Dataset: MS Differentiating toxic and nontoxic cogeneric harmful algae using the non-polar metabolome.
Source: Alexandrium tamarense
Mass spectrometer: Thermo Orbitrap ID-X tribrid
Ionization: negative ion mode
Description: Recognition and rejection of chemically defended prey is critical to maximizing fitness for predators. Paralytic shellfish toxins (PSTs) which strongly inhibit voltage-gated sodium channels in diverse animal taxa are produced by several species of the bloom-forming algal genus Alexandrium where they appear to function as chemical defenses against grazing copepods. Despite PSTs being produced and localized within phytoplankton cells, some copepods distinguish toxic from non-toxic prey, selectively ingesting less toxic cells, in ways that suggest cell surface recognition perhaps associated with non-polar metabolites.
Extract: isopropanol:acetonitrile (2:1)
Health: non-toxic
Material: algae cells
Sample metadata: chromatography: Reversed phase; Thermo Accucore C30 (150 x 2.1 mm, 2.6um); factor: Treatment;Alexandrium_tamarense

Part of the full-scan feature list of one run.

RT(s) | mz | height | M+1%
384 | 1216.737 | 9.2e4 | -
384 | 1111.565 | 9.1e4 | 62
384 | 1193.567 | 8.7e4 | -
385 | 1028.561 | 3.7e5 | 78
385 | 1147.546 | 3.1e5 | 74
385 | 173.435 | 1.6e5 | -
385 | 1094.575 | 1.2e5 | -
385 | 1215.534 | 1.2e5 | 61
385 | 1143.571 | 1.2e5 | 82
385 | 1265.673 | 8.9e4 | 78
385 | 351.008 | 8.4e4 | -
385 | 1066.577 | 8.1e4 | -
385 | 1056.563 | 7.9e4 | -
385 | 1114.816 | 7.9e4 | -
385 | 1226.577 | 7.1e4 | -
385 | 173.436 | 1.8e5 | -
385 | 1208.587 | 9.2e4 | -
385 | 156.981 | 7.7e4 | -
386 | 1316.809 | 3.0e5 | 95
386 | 1259.749 | 1.4e5 | 90
386 | 833.652 | 1.2e5 | -
386 | 1071.715 | 1.2e5 | 78
386 | 815.626 | 1.1e5 | 60
386 | 1085.535 | 1.0e5 | 72
386 | 1109.591 | 9.7e4 | -
386 | 715.039 | 8.5e4 | -
386 | 1141.686 | 8.3e4 | -
386 | 220.984 | 7.5e4 | -
386 | 1117.805 | 7.1e4 | -
386 | 724.503 | 2.7e5 | -
386 | 1578.082 | 1.3e5 | 100
386 | 1953.147 | 1.1e5 | -
386 | 771.489 | 1.0e5 | -
386 | 693.036 | 7.9e4 | -
387 | 1475.867 | 1.9e5 | 99
387 | 1361.963 | 1.5e5 | 89
387 | 1055.561 | 8.9e4 | -
388 | 1307.847 | 4.1e5 | 79
388 | 975.682 | 1.4e5 | -
388 | 705.510 | 1.1e5 | -
